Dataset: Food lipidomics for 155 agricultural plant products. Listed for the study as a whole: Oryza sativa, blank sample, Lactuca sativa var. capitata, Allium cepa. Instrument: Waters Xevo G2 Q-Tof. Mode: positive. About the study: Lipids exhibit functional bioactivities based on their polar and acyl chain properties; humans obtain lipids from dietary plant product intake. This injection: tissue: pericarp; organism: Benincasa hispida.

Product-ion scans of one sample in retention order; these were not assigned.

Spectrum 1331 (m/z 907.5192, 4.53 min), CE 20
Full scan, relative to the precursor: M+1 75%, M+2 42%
[541.206,104]
[542.209,50]
[543.215,20]
[569.202,1000]
[570.205,485]
[571.203,200]
[572.206,25]
[597.197,332]
[598.194,144]
[599.173,22]
[599.198,78]
[600.215,22]
[601.235,47]
[628.213,250]
[629.220,825]
[630.227,440]
[631.223,187]
[907.519,303]

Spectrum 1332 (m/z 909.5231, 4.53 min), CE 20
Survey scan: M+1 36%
[468.169,27]
[541.203,99]
[541.228,28]
[542.211,100]
[543.208,57]
[553.218,22]
[569.199,962]
[570.153,27]
[570.204,1000]
[571.203,529]
[572.206,145]
[573.192,28]
[596.185,33]
[597.198,262]
[598.201,356]
[599.197,181]
[600.165,34]
[600.198,52]
[601.221,58]
[602.238,67]
[603.226,30]
[628.211,142]
[629.109,22]
[629.221,784]
[630.223,934]
[631.176,58]
[631.225,406]
[632.222,104]
[848.476,35]
[848.516,30]
[880.509,20]
[907.524,115]
[909.527,306]

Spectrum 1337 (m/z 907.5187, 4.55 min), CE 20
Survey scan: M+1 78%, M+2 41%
[495.166,24]
[541.210,68]
[542.201,34]
[569.204,1000]
[570.206,478]
[571.204,157]
[571.225,72]
[596.191,33]
[597.195,318]
[598.195,137]
[598.218,37]
[599.174,42]
[601.225,59]
[628.217,260]
[629.221,948]
[630.223,467]
[631.228,169]
[907.525,266]

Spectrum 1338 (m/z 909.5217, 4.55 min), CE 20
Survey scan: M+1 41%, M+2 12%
[495.174,25]
[541.182,31]
[541.200,75]
[541.233,30]
[542.204,33]
[542.227,24]
[569.202,825]
[570.202,1000]
[571.176,90]
[571.206,404]
[571.332,21]
[572.199,99]
[572.227,45]
[573.196,35]
[596.195,22]
[597.197,193]
[598.133,30]
[598.196,314]
[599.188,107]
[599.215,43]
[600.204,67]
[601.217,28]
[628.215,128]
[629.154,25]
[629.219,708]
[630.221,766]
[631.221,553]
[632.227,96]
[633.235,22]
[879.515,20]
[907.509,86]
[907.550,37]
[909.523,237]

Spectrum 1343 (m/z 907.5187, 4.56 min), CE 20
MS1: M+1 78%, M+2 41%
[495.151,40]
[541.208,114]
[553.188,24]
[553.209,32]
[559.200,34]
[569.201,1000]
[570.173,86]
[570.206,450]
[571.198,127]
[571.221,102]
[596.184,30]
[597.196,344]
[598.201,125]
[599.197,66]
[600.211,46]
[601.223,33]
[628.176,46]
[628.214,274]
[629.169,40]
[629.221,786]
[630.196,85]
[630.230,367]
[631.139,40]
[631.219,159]
[631.239,75]
[632.221,30]
[848.479,21]
[907.518,281]

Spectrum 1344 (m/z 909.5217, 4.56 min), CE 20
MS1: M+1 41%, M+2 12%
[426.337,30]
[511.740,27]
[541.179,44]
[541.222,83]
[542.213,118]
[544.206,33]
[569.198,729]
[569.243,53]
[570.205,1000]
[571.203,602]
[572.190,143]
[572.223,33]
[573.213,31]
[597.194,201]
[598.187,222]
[598.210,88]
[599.190,200]
[599.213,109]
[600.203,43]
[601.209,33]
[601.230,42]
[603.210,30]
[612.461,26]
[628.195,80]
[628.227,74]
[629.215,879]
[629.313,83]
[630.131,37]
[630.221,875]
[631.221,295]
[631.257,48]
[632.231,94]
[876.478,73]
[880.532,32]
[907.512,54]
[909.527,271]

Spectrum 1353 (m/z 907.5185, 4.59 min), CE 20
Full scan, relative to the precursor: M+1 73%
[495.170,45]
[528.061,22]
[541.215,51]
[569.201,1000]
[570.138,29]
[570.207,358]
[571.193,148]
[572.216,20]
[597.156,33]
[597.208,342]
[598.196,138]
[598.245,24]
[599.220,27]
[601.224,32]
[601.250,25]
[628.210,285]
[628.234,93]
[629.193,146]
[629.226,591]
[630.217,109]
[630.246,127]
[631.222,154]
[879.528,29]
[880.549,21]
[890.571,25]

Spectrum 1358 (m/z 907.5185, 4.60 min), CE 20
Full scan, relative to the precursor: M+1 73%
[512.198,36]
[541.185,44]
[541.209,33]
[542.195,86]
[554.219,64]
[556.191,48]
[568.185,52]
[568.331,39]
[568.754,35]
[569.174,458]
[569.204,1000]
[569.226,306]
[570.183,141]
[570.207,415]
[571.207,265]
[572.187,38]
[597.127,52]
[597.185,432]
[598.208,142]
[599.194,50]
[602.225,36]
[628.213,405]
[628.247,161]
[629.143,40]
[629.220,965]
[630.210,596]
[630.234,329]
[631.218,212]
[632.240,40]
[635.232,202]
[808.570,41]
[847.509,35]
[848.458,116]
[850.480,52]
[880.478,42]
[907.511,300]

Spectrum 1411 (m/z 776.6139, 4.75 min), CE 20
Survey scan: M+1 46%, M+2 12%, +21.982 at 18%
[184.078,38]
[262.252,40]
[280.260,94]
[281.265,49]
[298.277,39]
[299.284,21]
[426.392,21]
[524.279,20]
[548.541,49]
[646.603,34]
[647.628,32]
[664.584,122]
[664.621,1000]
[665.628,526]
[666.624,94]
[776.606,30]

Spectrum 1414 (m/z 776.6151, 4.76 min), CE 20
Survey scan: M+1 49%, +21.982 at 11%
[184.073,92]
[207.118,24]
[262.246,54]
[262.262,24]
[280.259,92]
[298.263,70]
[298.283,30]
[646.609,37]
[664.622,1000]
[665.621,356]
[665.641,161]
[666.630,111]

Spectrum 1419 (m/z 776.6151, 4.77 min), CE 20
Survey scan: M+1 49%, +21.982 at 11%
[107.082,23]
[111.117,29]
[148.122,25]
[184.075,154]
[262.257,32]
[280.267,83]
[281.269,36]
[298.252,66]
[298.279,55]
[299.268,32]
[629.628,36]
[646.605,52]
[646.628,22]
[664.619,1000]
[664.681,43]
[665.630,458]
[666.620,92]
[666.648,44]

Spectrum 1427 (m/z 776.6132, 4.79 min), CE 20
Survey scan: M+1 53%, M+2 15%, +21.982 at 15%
[141.089,23]
[184.067,62]
[184.075,57]
[194.184,32]
[207.210,22]
[262.252,37]
[280.261,31]
[298.261,27]
[298.283,27]
[646.617,33]
[664.577,132]
[664.623,1000]
[665.625,475]
[666.597,34]
[666.632,38]
[666.919,23]
[667.624,66]

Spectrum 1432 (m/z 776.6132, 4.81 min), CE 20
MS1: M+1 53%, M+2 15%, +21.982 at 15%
[123.124,20]
[132.042,20]
[147.128,47]
[184.072,225]
[185.073,39]
[262.244,68]
[280.263,46]
[298.262,62]
[298.280,133]
[342.310,21]
[426.406,22]
[472.288,23]
[618.628,33]
[629.611,20]
[646.587,52]
[646.617,20]
[647.608,137]
[647.642,63]
[664.520,35]
[664.587,219]
[664.619,1000]
[665.613,452]
[665.656,68]
[666.639,165]
[666.666,44]
[760.592,20]
[761.560,63]
[776.613,53]

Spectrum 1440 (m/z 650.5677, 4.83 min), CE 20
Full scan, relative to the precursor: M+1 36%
[151.967,89]
[221.130,104]
[271.908,1000]
[280.251,104]
[299.172,89]
[310.283,94]
[313.239,109]
[335.201,104]

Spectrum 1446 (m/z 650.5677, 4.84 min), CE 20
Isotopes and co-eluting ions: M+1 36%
[226.190,606]
[311.260,1000]
[329.939,636]
[393.276,818]

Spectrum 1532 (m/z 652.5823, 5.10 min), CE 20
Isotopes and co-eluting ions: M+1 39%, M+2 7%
[121.098,1000]
[145.105,158]
[157.163,143]
[165.094,92]
[265.258,97]
[313.286,479]
[341.221,122]
[621.224,117]
[634.503,107]
[650.638,112]

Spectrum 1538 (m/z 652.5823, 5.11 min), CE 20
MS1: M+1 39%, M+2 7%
[126.051,438]
[147.121,351]
[223.154,368]
[282.277,456]
[313.283,351]
[565.238,386]
[567.831,1000]

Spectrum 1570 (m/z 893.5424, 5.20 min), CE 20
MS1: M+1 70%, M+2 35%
[481.189,95]
[482.191,63]
[555.224,669]
[556.227,428]
[557.230,185]
[582.211,45]
[583.219,153]
[583.245,41]
[584.221,88]
[585.227,42]
[614.238,819]
[615.242,1000]
[616.242,503]
[617.242,135]
[833.504,27]
[893.544,334]

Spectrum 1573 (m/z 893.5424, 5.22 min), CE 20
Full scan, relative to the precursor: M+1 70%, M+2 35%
[481.185,60]
[482.189,33]
[539.229,20]
[555.223,935]
[556.227,499]
[557.225,226]
[558.224,22]
[582.214,39]
[583.219,257]
[584.218,121]
[585.221,42]
[587.252,24]
[614.237,614]
[615.243,1000]
[616.245,569]
[617.243,181]
[893.540,586]

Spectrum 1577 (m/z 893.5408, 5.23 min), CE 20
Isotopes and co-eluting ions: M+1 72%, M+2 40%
[481.187,70]
[482.189,43]
[555.224,912]
[556.227,488]
[557.225,197]
[558.227,23]
[582.212,37]
[583.218,243]
[584.221,132]
[585.216,77]
[614.237,592]
[615.244,1000]
[616.245,548]
[617.245,213]
[618.246,24]
[833.525,25]
[834.527,21]
[893.543,395]

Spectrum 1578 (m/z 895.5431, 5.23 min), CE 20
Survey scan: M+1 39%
[481.187,39]
[482.190,52]
[483.192,44]
[484.206,20]
[555.223,747]
[556.226,953]
[557.224,531]
[558.228,149]
[583.216,169]
[584.218,229]
[584.238,74]
[585.219,138]
[586.218,44]
[614.237,240]
[615.242,903]
[616.243,1000]
[617.245,470]
[618.248,144]
[834.527,32]
[835.526,28]
[893.537,135]
[895.542,361]

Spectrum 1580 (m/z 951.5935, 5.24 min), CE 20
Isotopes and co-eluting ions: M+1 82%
[303.910,25]
[303.960,35]
[539.213,20]
[539.237,23]
[541.209,33]
[555.170,30]
[555.223,927]
[556.228,222]
[557.225,112]
[557.265,31]
[582.203,37]
[583.218,345]
[583.239,102]
[584.210,54]
[584.242,55]
[585.213,69]
[585.366,23]
[613.189,21]
[613.222,21]
[614.215,141]
[614.254,193]
[615.220,267]
[615.244,941]
[616.237,499]
[617.244,66]
[617.274,37]
[833.517,61]
[834.541,26]
[880.363,70]
[891.513,26]
[893.547,1000]
[893.638,30]
[894.547,449]
[895.567,184]
[896.567,31]

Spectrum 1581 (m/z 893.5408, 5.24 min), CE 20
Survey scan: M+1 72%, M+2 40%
[481.189,49]
[482.190,30]
[555.224,1000]
[556.227,511]
[557.226,249]
[558.232,20]
[582.216,34]
[583.220,261]
[584.222,138]
[585.222,55]
[587.249,22]
[614.238,497]
[615.245,984]
[616.245,576]
[617.245,212]
[833.527,31]
[893.542,453]

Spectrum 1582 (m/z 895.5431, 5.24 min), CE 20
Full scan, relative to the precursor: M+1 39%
[481.188,47]
[482.197,48]
[483.192,44]
[540.232,22]
[555.224,804]
[556.227,1000]
[557.225,588]
[558.228,176]
[583.215,217]
[584.222,284]
[585.221,125]
[586.224,36]
[614.237,249]
[615.243,880]
[616.246,903]
[617.246,508]
[618.247,146]
[834.520,27]
[835.522,25]
[893.539,131]
[895.546,367]

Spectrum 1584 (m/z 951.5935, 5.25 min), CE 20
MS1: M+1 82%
[121.994,25]
[394.054,58]
[483.205,37]
[555.220,1000]
[556.212,216]
[556.239,269]
[557.195,28]
[557.230,196]
[558.223,30]
[583.221,265]
[584.216,85]
[614.213,104]
[614.252,333]
[615.221,336]
[615.252,966]
[616.246,462]
[616.392,49]
[617.227,76]
[617.251,151]
[673.253,21]
[676.253,26]
[833.485,39]
[833.560,36]
[893.538,903]
[893.569,338]
[894.516,260]
[894.545,662]
[894.587,164]
[895.550,525]
[896.518,51]
[896.564,38]

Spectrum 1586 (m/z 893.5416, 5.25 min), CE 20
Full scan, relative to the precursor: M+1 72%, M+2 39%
[481.188,30]
[482.192,29]
[539.226,21]
[555.224,1000]
[556.227,526]
[557.226,230]
[558.227,32]
[582.214,25]
[583.218,268]
[584.220,146]
[585.222,56]
[587.245,22]
[614.237,405]
[615.243,979]
[616.245,538]
[617.246,201]
[618.246,22]
[833.516,26]
[893.542,444]

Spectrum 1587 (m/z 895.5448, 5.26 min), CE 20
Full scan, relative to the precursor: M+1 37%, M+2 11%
[481.188,40]
[482.193,46]
[483.193,37]
[555.224,771]
[556.226,1000]
[557.227,537]
[558.227,168]
[583.220,198]
[584.223,255]
[585.220,127]
[586.222,39]
[614.238,228]
[615.243,823]
[616.246,983]
[617.246,493]
[618.250,153]
[834.527,30]
[835.537,21]
[893.541,133]
[895.546,372]

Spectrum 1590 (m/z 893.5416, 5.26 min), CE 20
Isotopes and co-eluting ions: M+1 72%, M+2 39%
[481.188,44]
[482.190,28]
[555.224,1000]
[556.226,539]
[557.225,258]
[558.228,31]
[582.216,28]
[583.218,264]
[584.221,141]
[585.221,53]
[587.237,20]
[614.238,435]
[615.243,949]
[616.244,505]
[617.245,212]
[833.517,28]
[834.523,21]
[893.542,450]

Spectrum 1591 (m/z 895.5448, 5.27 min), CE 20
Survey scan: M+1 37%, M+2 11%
[481.188,32]
[482.171,22]
[482.191,38]
[483.191,30]
[539.224,26]
[555.224,774]
[556.226,992]
[557.223,580]
[558.229,187]
[582.215,26]
[583.218,219]
[584.221,282]
[585.218,148]
[586.225,49]
[587.240,23]
[588.252,26]
[614.237,232]
[615.242,858]
[616.245,1000]
[617.245,548]
[618.245,141]
[619.247,26]
[834.523,45]
[893.544,125]
[895.543,375]

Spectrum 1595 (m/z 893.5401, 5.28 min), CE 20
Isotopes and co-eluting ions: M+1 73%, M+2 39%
[481.186,45]
[482.187,29]
[483.191,21]
[555.223,971]
[556.225,517]
[557.225,244]
[558.227,31]
[582.213,23]
[583.217,268]
[584.220,144]
[585.218,57]
[614.235,473]
[615.243,1000]
[616.243,510]
[617.243,206]
[618.237,23]
[833.517,29]
[893.538,445]

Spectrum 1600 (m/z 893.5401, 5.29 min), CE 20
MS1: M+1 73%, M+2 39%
[481.188,45]
[482.195,26]
[483.192,29]
[539.230,27]
[555.223,1000]
[556.226,526]
[557.224,252]
[558.226,32]
[582.213,39]
[583.217,277]
[584.219,144]
[585.219,54]
[614.234,505]
[615.243,924]
[616.244,528]
[617.242,198]
[618.248,22]
[833.526,28]
[834.525,25]
[893.542,454]

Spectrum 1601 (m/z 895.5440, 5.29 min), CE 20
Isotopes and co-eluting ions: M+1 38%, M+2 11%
[481.182,34]
[482.191,41]
[483.173,30]
[483.201,22]
[555.223,790]
[556.225,1000]
[557.224,545]
[558.227,163]
[559.229,27]
[583.219,188]
[584.220,266]
[585.221,117]
[586.212,39]
[587.244,28]
[614.237,246]
[615.242,788]
[616.244,989]
[617.245,487]
[618.247,143]
[834.518,34]
[893.541,126]
[895.543,393]

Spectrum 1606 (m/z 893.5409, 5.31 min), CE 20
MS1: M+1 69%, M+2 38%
[481.187,47]
[482.188,26]
[483.194,28]
[555.223,942]
[556.227,499]
[557.223,225]
[583.218,224]
[584.219,124]
[585.218,59]
[587.248,25]
[614.238,505]
[615.243,1000]
[616.245,539]
[617.246,188]
[893.542,477]

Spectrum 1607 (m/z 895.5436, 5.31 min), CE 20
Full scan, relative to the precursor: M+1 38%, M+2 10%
[481.185,46]
[482.193,66]
[483.188,31]
[555.224,697]
[556.226,927]
[557.223,503]
[558.228,138]
[583.219,205]
[584.200,63]
[584.219,209]
[585.221,157]
[586.222,43]
[614.235,264]
[615.243,758]
[616.244,1000]
[617.246,513]
[618.246,140]
[619.253,22]
[834.521,31]
[893.539,114]
[895.545,388]

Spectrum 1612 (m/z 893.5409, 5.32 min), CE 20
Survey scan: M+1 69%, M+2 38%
[481.186,51]
[482.186,37]
[539.228,25]
[555.223,884]
[556.226,474]
[557.222,217]
[558.228,27]
[582.205,28]
[583.220,239]
[584.223,122]
[585.225,34]
[614.238,549]
[615.243,1000]
[616.245,523]
[617.242,176]
[833.517,23]
[834.525,20]
[893.544,436]

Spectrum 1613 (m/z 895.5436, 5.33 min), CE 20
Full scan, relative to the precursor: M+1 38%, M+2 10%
[481.186,43]
[482.191,42]
[483.190,39]
[555.225,706]
[556.228,858]
[557.228,517]
[558.226,125]
[583.220,174]
[584.221,174]
[585.210,71]
[585.236,61]
[586.215,28]
[614.239,218]
[615.242,796]
[616.245,1000]
[617.242,488]
[618.244,113]
[834.518,25]
[893.537,123]
[895.541,458]

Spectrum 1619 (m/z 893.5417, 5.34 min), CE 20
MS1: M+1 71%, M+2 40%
[481.178,24]
[481.195,43]
[482.190,26]
[483.189,21]
[555.223,862]
[556.226,505]
[557.224,242]
[582.212,22]
[583.218,242]
[584.223,85]
[585.224,43]
[614.236,626]
[615.245,1000]
[616.247,556]
[617.248,215]
[833.520,31]
[844.692,22]
[893.542,487]

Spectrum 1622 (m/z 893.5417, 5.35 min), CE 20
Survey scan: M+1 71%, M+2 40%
[481.185,70]
[482.187,23]
[483.188,35]
[555.223,861]
[556.227,434]
[557.227,193]
[558.222,27]
[583.218,219]
[584.213,97]
[585.218,38]
[587.245,23]
[614.237,657]
[615.242,1000]
[616.245,559]
[617.246,207]
[893.541,384]

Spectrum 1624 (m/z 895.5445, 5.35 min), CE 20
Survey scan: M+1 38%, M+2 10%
[440.158,35]
[481.190,45]
[482.189,34]
[483.199,37]
[555.225,625]
[556.227,652]
[557.215,226]
[557.236,220]
[558.225,129]
[583.220,95]
[584.203,83]
[584.231,94]
[585.218,99]
[614.186,28]
[614.233,142]
[615.245,758]
[616.244,1000]
[617.234,260]
[617.261,139]
[618.245,68]
[618.274,35]
[657.557,27]
[834.495,25]
[893.540,133]
[895.542,189]

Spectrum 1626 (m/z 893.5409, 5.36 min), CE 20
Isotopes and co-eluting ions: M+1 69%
[481.190,73]
[482.201,29]
[555.223,855]
[556.224,363]
[556.247,97]
[557.193,29]
[557.229,171]
[558.227,21]
[582.218,62]
[583.226,133]
[584.213,112]
[584.244,34]
[585.216,83]
[614.237,735]
[615.242,1000]
[616.205,81]
[616.246,475]
[617.209,31]
[617.248,175]
[877.003,24]
[893.543,402]
